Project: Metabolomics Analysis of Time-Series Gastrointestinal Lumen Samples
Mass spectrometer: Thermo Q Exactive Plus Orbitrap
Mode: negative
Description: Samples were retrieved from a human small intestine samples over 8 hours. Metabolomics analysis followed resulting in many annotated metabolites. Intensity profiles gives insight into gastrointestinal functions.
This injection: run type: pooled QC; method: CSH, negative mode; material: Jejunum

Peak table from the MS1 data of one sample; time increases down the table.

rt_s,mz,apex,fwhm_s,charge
132,205.1583,3.1e5,23,-
132,487.3368,1.5e5,2,-
133,405.2254,3.2e5,3,-
133,304.2114,1.5e5,4,-
133,562.3105,2.7e5,3,-
133,637.5210,2.4e5,4,1
133,135.0342,2.3e5,7,-
133,490.2971,1.7e5,3,-
134,406.3206,4.6e5,3,-
134,382.2760,2.1e5,3,-
134,373.2342,1.9e5,3,-
134,393.2940,1.6e5,6,-
134,215.0085,1.2e5,12,-
134,479.2118,5.6e5,3,-
134,368.2455,3.7e5,8,-
134,341.2236,1.8e5,2,-
134,213.0187,1.4e5,9,-
135,212.0545,3.4e5,3,-
135,377.2450,3.2e5,3,-
135,212.0958,2.2e5,21,-
135,202.9443,2.1e5,5,-
135,469.2644,1.6e5,4,-
135,220.0188,1.4e5,2,-
135,363.2056,1.3e5,3,-
135,201.0241,1.1e5,9,-
135,212.1334,9.2e5,2,-
135,227.2004,1.2e5,8,-
136,401.2893,6.6e5,3,1
136,234.9743,3.1e5,102,-
136,209.9331,1.1e5,5,-
136,418.9114,9.8e4,4,-
136,292.8903,2.4e5,5,-
136,233.9228,2.1e5,4,-
136,445.2197,1.5e5,4,-
136,116.9708,1.5e5,3,-
136,335.0760,1.4e5,6,-
136,212.1022,1.3e5,3,-
136,246.9799,1.2e5,4,-
136,336.9628,1.1e5,3,-
137,374.8930,1.5e5,5,-
137,358.9445,1.1e5,3,-
137,310.9010,2.2e5,6,-
137,396.9291,1.7e5,4,-
137,414.8856,1.4e5,4,-
137,174.9605,1.0e5,4,-
137,328.9830,9.9e4,3,-
137,286.9107,5.4e5,5,-
137,254.9599,2.8e5,5,-
137,288.9077,2.4e5,4,-
137,171.1374,1.2e5,3,-
137,336.9084,1.1e5,5,-
138,353.0865,1.2e5,3,-
138,159.9740,9.7e4,18,-
138,276.9416,9.3e4,4,-
138,213.0221,1.3e5,3,-
139,429.1960,8.4e5,7,-
139,356.2341,2.8e5,2,-
139,178.9435,1.2e5,2,-
139,354.2379,5.0e5,2,-
139,536.4720,3.7e5,2,-
139,171.1011,3.6e5,3,-
139,340.2534,5.0e5,3,-
140,319.2447,5.9e5,4,-
140,212.0891,5.6e5,23,-
140,313.1903,9.6e5,5,-
140,315.2529,8.9e5,2,-
140,356.2139,5.8e5,4,-
140,609.4386,3.8e5,4,-
140,321.2405,3.1e5,2,-
141,413.2205,8.6e5,4,-
141,465.3053,2.4e5,3,-
141,440.2817,9.4e5,4,-
141,317.2488,7.6e5,3,-
141,431.1927,2.7e5,5,-
141,293.2475,2.7e5,4,-
141,198.0577,2.2e5,3,-
141,176.9477,8.5e5,4,-
141,304.2084,8.4e5,2,-
141,393.2663,7.1e5,5,-
142,212.1274,9.4e5,2,-
143,283.2631,7.7e5,11,-
143,205.1583,3.2e5,10,-
143,377.2269,3.1e5,2,-
143,401.2892,6.7e5,2,-
143,212.0890,5.5e5,10,-
143,339.2137,3.0e5,2,-
143,455.3512,2.9e5,2,-
144,156.9958,2.3e5,4,-
144,413.2893,1.6e5,4,-
144,284.2665,1.4e5,6,-
144,213.1351,1.4e5,9,-
144,178.9436,1.1e5,3,-
144,212.9263,2.6e5,3,-
144,310.9009,2.5e5,7,-
144,374.8931,1.8e5,7,-
144,202.9860,1.8e5,8,-
144,415.3052,1.4e5,5,-
144,236.9702,1.2e5,7,-
145,267.2318,9.5e5,3,1
145,173.9559,4.6e5,8,-
145,156.9418,2.5e5,8,-
145,389.2893,2.0e5,3,-
145,299.0049,1.5e5,3,-
145,414.8858,1.5e5,5,-
145,335.0761,1.2e5,4,-
145,114.9345,1.1e5,2,-
145,124.9667,1.3e5,7,-
145,434.9311,9.9e4,3,-
145,142.0394,9.5e4,3,-
146,212.0548,4.0e5,4,-
146,213.1322,1.3e5,3,-
146,393.2942,1.2e5,4,-
146,353.0867,9.8e4,6,-
146,116.9708,2.0e5,6,-
146,201.0240,1.2e5,7,-
147,286.9107,5.3e5,7,-
147,232.9780,3.4e5,8,-
147,212.0516,2.3e5,8,-
147,142.9772,2.3e5,8,-
147,209.9331,1.7e5,5,-
147,469.2639,1.7e5,8,-
147,262.0200,1.6e5,7,-
147,292.9447,1.6e5,6,-
147,212.1062,1.0e5,3,-
147,200.9485,1.0e5,5,-
147,268.9002,9.6e4,5,-
147,215.0033,3.4e5,8,-
147,445.2199,1.3e5,6,-
147,358.9447,1.1e5,4,-
147,336.9630,9.9e4,4,-
148,210.9303,5.2e5,8,-
148,137.0258,3.5e5,2,-
148,254.9599,2.5e5,7,-
148,202.9443,1.7e5,7,-
148,166.0314,1.6e5,7,-
148,396.9292,1.6e5,7,-
148,246.9800,1.4e5,8,-
148,316.9222,1.1e5,2,-
148,288.9077,3.0e5,7,-
148,292.8903,2.8e5,7,-
148,155.9453,2.8e5,9,-
148,234.9196,2.7e5,7,-
148,336.9086,1.4e5,4,-
148,214.0646,1.2e5,4,-
148,157.0853,9.4e4,5,-
148,174.9522,8.2e5,11,-
148,163.1112,1.9e5,8,-
148,233.9229,1.8e5,7,-
148,287.9103,1.1e5,5,-
149,314.9264,3.6e5,8,-
149,212.9262,2.1e5,4,-
149,171.1375,1.2e5,8,-
149,418.9115,1.2e5,6,-
149,244.0634,2.2e5,9,-
149,116.9269,1.4e5,5,-
149,223.0189,1.2e5,3,-
150,212.1268,8.6e5,6,-
150,158.9739,8.6e5,12,-
150,212.0582,5.2e5,11,-
150,126.9996,3.0e5,8,-
150,156.9957,2.2e5,3,-
150,439.3048,1.9e5,2,-
150,276.9419,1.3e5,4,-
150,220.0187,1.3e5,3,-
150,213.0173,1.2e5,2,-
150,159.9740,9.9e4,7,-
150,234.9744,3.3e5,10,-
150,155.0001,3.0e5,9,-
150,135.0343,2.3e5,8,-
150,213.0215,1.7e5,8,-
150,370.2426,1.5e5,2,-
150,116.0237,1.4e5,2,-
150,269.2475,1.2e5,3,-
151,137.0258,3.4e5,3,-
151,463.3262,2.9e5,3,-
151,140.9997,6.8e5,3,-
152,445.2529,8.4e5,3,1
152,339.2055,8.3e5,2,-
152,419.2815,4.9e5,2,-
152,288.2909,7.9e5,2,-
153,457.2077,7.0e5,2,-
154,661.4701,7.1e5,2,-
155,304.2096,9.0e5,5,-
156,339.2056,9.6e5,3,-
156,345.2604,7.4e5,1,-
156,350.2381,6.4e5,2,-
157,445.2528,8.2e5,2,-
157,382.2298,3.6e5,1,-
158,212.9263,2.4e5,3,-
158,156.9957,1.8e5,5,-
158,211.2256,1.6e5,3,-
158,208.9333,8.1e5,4,-
158,176.9477,4.8e5,5,-
158,137.0258,3.7e5,5,-
158,215.0032,2.9e5,5,-
158,321.2399,1.3e5,5,-
159,655.4193,8.7e5,3,1
159,691.3962,6.7e5,3,1
159,155.9453,2.5e5,3,-
159,653.4039,1.6e5,2,-
